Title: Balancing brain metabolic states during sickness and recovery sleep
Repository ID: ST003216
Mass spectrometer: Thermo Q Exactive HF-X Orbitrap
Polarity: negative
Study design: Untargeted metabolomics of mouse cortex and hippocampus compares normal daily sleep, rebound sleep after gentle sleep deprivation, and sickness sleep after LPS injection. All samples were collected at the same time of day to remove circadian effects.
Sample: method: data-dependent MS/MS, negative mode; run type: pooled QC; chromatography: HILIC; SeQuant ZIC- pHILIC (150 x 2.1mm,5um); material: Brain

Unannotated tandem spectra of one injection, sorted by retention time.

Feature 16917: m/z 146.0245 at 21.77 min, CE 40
146.025 999
61.988 282
118.030 31

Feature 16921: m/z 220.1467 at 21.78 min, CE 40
220.147 999
205.123 268
148.053 69
205.102 16
116.929 13
133.066 13

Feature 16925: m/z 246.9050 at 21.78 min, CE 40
246.905 999
74.949 28
200.040 27
64.952 26

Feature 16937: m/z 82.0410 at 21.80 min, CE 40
82.030 999
82.041 761

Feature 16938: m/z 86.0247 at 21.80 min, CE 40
86.024 999
58.030 371

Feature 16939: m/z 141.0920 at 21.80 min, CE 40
141.092 999
109.060 99

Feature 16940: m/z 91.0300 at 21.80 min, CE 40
74.991 999
59.967 52

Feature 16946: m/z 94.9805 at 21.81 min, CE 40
77.970 999
78.959 82

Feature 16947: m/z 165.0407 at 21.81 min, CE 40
149.009 999
79.957 362
121.029 341
165.041 205
74.991 106
147.893 45
91.022 42

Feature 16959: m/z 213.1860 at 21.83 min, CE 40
213.186 999
78.959 37

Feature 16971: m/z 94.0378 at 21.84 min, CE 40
94.038 999
76.970 482
66.035 80
75.990 41

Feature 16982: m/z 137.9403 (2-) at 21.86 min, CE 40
108.022 999
111.937 176
137.941 88

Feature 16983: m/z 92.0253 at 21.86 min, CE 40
75.990 999
74.991 286
75.994 163
92.021 115
65.014 70
92.026 67
60.967 64
59.967 60

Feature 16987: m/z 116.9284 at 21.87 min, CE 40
100.926 999

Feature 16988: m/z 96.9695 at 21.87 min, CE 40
78.959 999
78.967 234
96.969 185

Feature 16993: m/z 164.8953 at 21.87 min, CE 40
149.009 999
164.895 601
121.029 294
74.991 78

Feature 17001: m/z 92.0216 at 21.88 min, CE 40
75.990 999
74.991 261
75.994 151
92.021 130
65.015 115
59.967 57
60.967 44

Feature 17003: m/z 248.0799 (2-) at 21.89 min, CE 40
248.080 999
184.002 871
191.009 100
176.995 89
184.505 75
79.957 64
153.330 41
162.893 40
438.083 39
173.640 38

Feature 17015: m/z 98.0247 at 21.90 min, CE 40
98.025 999
70.030 28
90.410 26
84.708 22
56.883 22

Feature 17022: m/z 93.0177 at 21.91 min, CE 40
74.991 999
76.988 568
73.011 437
65.039 247

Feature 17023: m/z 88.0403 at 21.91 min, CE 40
88.048 999
88.040 545
88.004 178

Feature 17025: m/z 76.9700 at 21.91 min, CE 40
76.970 999
59.985 85
59.967 30
61.964 8

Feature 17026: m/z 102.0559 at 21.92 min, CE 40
102.056 999
61.988 712
73.029 678
100.040 222
69.015 173

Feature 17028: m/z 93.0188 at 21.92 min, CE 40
74.991 999
76.988 583
73.011 419
65.040 287

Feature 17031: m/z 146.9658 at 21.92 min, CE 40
61.988 999

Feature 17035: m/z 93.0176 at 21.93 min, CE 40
74.991 999
76.987 553
73.011 348
65.040 196

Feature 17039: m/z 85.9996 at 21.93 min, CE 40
86.000 999
86.024 302
86.061 246
84.988 120

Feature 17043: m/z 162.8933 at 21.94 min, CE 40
162.893 999
116.921 125
61.988 74
145.890 66
89.043 34
147.031 14
135.045 13
119.050 11
135.081 9
121.066 9
91.018 9
142.899 8
92.125 7

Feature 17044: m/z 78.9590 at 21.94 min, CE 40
78.959 999
63.947 9

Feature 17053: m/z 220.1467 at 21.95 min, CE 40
220.147 999
205.123 296
148.053 71
55.036 13
55.044 12

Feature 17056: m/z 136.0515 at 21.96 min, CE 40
109.942 999

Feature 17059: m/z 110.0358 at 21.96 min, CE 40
110.036 999
55.030 408

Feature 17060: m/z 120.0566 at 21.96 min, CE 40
93.034 999
120.057 234
102.923 196
61.972 100
50.900 89

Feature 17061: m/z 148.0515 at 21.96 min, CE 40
121.030 999
60.973 869
60.345 705

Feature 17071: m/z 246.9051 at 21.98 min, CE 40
246.905 999
230.150 59
230.175 56
190.849 38
93.870 33

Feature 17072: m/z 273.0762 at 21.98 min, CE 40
116.928 999
61.988 386

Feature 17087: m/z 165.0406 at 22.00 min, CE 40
149.009 999
121.029 331
79.957 311
165.041 220
74.991 91
91.022 58

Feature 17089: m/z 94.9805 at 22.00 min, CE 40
77.970 999
78.959 74

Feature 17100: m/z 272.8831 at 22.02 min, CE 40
116.928 999
61.988 312
272.884 262

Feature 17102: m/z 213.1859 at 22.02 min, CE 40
213.186 999
63.546 42
114.178 40
162.678 38
136.240 38

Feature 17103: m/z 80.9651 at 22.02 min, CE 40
80.965 999
78.959 782

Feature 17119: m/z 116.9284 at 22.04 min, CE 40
100.926 999

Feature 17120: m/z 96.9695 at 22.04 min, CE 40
78.959 999
78.967 245
96.970 185

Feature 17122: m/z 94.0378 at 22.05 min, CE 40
94.038 999
76.970 615
66.035 83
75.990 35

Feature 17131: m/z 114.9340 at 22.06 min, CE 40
114.934 999
97.931 229
71.050 179
71.014 29

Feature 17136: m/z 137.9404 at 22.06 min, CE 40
108.022 999
111.937 167
137.941 69

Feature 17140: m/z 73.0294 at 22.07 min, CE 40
73.029 999
72.993 25

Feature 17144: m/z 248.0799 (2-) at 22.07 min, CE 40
248.080 999
184.002 739
184.504 82
79.957 54
199.847 39
176.994 35
270.786 33
50.093 31
77.462 31

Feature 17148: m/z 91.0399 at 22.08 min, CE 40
74.991 999
59.967 54

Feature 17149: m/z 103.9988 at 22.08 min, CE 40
60.009 999
65.404 349
72.391 321
86.383 288

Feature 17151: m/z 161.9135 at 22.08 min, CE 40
115.921 999
161.914 161
